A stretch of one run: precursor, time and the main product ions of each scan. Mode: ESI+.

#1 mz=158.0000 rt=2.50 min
<peaks>
    78.9968 12
    97.0072 46
    106.9914 56
    125.0019 100
    130.0074 2
    148.0178 3
    158.0023 2
</peaks>

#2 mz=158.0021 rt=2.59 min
<peaks>
    78.9969 10
    97.0072 47
    106.9914 51
    125.0019 100
    126.0909 2
    148.0179 3
    158.0023 2
</peaks>

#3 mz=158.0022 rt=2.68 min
<peaks>
    78.9969 12
    85.0645 3
    97.0072 46
    106.9915 55
    125.0020 100
    126.0909 4
    130.0072 2
    148.0178 3
    158.0022 2
</peaks>

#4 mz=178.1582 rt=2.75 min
<peaks>
    82.0850 3
    88.0213 29
    91.0538 24
    106.9912 4
    119.0487 100
    125.0020 5
    129.0540 5
    131.9734 4
    142.1692 5
    149.9837 6
    178.1578 71
</peaks>

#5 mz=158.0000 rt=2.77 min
<peaks>
    78.9969 11
    85.0645 3
    97.0072 43
    106.9914 56
    125.0019 100
    126.0908 3
    148.0177 3
</peaks>

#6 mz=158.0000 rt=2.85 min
<peaks>
    78.9969 10
    85.0645 4
    97.0072 47
    106.9914 54
    125.0019 100
    126.0908 5
    130.0071 2
</peaks>

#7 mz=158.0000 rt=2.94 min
<peaks>
    78.9968 11
    95.0849 2
    97.0072 44
    106.9915 51
    125.0019 100
    130.0072 2
    148.0180 3
    158.0024 3
</peaks>

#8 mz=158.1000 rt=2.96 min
<peaks>
    78.9968 11
    95.0852 2
    97.0072 44
    106.9914 52
    125.0019 100
    130.0071 2
    148.0178 2
</peaks>

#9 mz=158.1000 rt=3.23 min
<peaks>
    78.9968 12
    97.0072 46
    106.9914 52
    125.0019 100
    148.0178 2
</peaks>

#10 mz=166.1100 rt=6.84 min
<peaks>
    93.0569 4
    94.0649 3
    106.0649 3
    134.0958 13
    138.0802 100
    166.1113 4
</peaks>

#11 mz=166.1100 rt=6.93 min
<peaks>
    93.0570 2
    106.0646 5
    107.0484 5
    124.0864 5
    134.0959 13
    138.0803 100
    142.9664 5
</peaks>

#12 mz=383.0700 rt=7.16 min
<peaks>
    287.1165 2
    288.1248 4
    289.1318 72
    303.1474 14
    383.0735 100
</peaks>

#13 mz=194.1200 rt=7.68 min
<peaks>
    107.0484 3
    135.0434 50
    194.1165 100
</peaks>

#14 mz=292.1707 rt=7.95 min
<peaks>
    100.0753 13
    156.1378 100
    292.1711 11
</peaks>

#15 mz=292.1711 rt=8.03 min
<peaks>
    100.0753 14
    156.1377 100
    292.1714 10
</peaks>

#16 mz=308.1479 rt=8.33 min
<peaks>
    116.0523 41
    137.0414 2
    172.1146 30
    204.0868 2
    308.1482 100
</peaks>

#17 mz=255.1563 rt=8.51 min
<peaks>
    83.0857 2
    91.0538 13
    95.0852 4
    109.1007 20
    111.0800 3
    125.0958 3
    130.1586 4
    135.0802 4
    137.0955 9
    139.0749 11
    149.1319 11
    151.1474 14
    153.0907 2
    167.1424 9
    175.1477 3
    195.1370 100
    255.1577 64
</peaks>

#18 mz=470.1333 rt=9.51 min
<peaks>
    288.1245 6
    289.1317 13
    303.1473 100
    470.1331 16
</peaks>

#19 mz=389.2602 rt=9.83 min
<peaks>
    91.9124 4
    99.0916 5
    104.0496 4
    119.0488 14
    155.1537 100
    178.0316 38
    237.2327 6
    307.1826 4
    338.9422 3
    356.8148 4
    372.3264 5
    389.2633 90
</peaks>

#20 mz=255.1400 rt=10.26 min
<peaks>
    83.0852 2
    130.1584 100
    156.1376 11
</peaks>

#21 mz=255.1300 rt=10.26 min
<peaks>
    83.0852 2
    130.1583 100
    156.1375 11
</peaks>

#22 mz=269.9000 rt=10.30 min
<peaks>
    83.0385 41
    91.9966 36
    135.9475 51
    159.0778 57
    167.9933 100
    233.8669 47
</peaks>

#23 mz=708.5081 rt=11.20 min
<peaks>
    303.9661 2
    327.0753 9
    383.1395 30
    439.2013 49
    495.2639 100
    511.8727 2
    551.3256 40
    607.3887 42
    663.4512 32
</peaks>

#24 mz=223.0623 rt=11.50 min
<peaks>
    91.9123 7
    112.9661 10
    140.9600 12
    156.0470 7
    158.9716 12
    161.1387 7
    170.8294 8
    223.0629 100
</peaks>

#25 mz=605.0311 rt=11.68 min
<peaks>
    91.0536 7
    134.0181 3
    135.0257 59
    166.9974 6
    167.9930 28
    197.9488 3
    302.0109 100
    333.9826 3
</peaks>

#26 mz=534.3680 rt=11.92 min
<peaks>
    265.0612 31
    321.1235 48
    377.1861 100
    433.2483 57
    489.3107 46
</peaks>

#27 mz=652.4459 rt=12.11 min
<peaks>
    91.9119 2
    223.0151 2
    310.3087 3
    323.3033 2
    327.0763 15
    383.1397 28
    439.2013 46
    495.2636 100
    551.3254 67
    607.3884 47
    624.9215 2
</peaks>

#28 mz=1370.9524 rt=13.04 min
<peaks>
    222.8502 3
    305.7323 3
    327.0754 5
    383.1390 22
    384.1418 6
    439.2015 55
    440.2034 21
    476.9828 3
    495.2633 100
    496.2668 56
    551.3272 41
    552.3293 29
    607.3882 29
    608.3934 22
    663.4495 49
    664.4543 47
    708.5072 3
    792.2064 3
</peaks>

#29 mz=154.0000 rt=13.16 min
<peaks>
    89.0016 54
    89.9623 7
    90.0004 61
    98.0069 21
    99.0057 29
    101.0108 100
    110.0158 22
    111.9678 6
    112.9658 29
    112.9781 22
    113.0163 16
    117.9591 9
    119.9564 7
    130.9770 15
    130.9884 35
    135.9699 7
    137.9668 9
    148.9767 15
</peaks>

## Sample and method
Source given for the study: environmental samples
Mass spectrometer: Q Exactive
This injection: material: soil dissolved organic matter; setting: Amazon rain-forest soil; extract: solid phase extraction (PPL), methanol; method: C18 reverse phase, positive mode, Q Exactive
Data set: Soil DOM
Tags: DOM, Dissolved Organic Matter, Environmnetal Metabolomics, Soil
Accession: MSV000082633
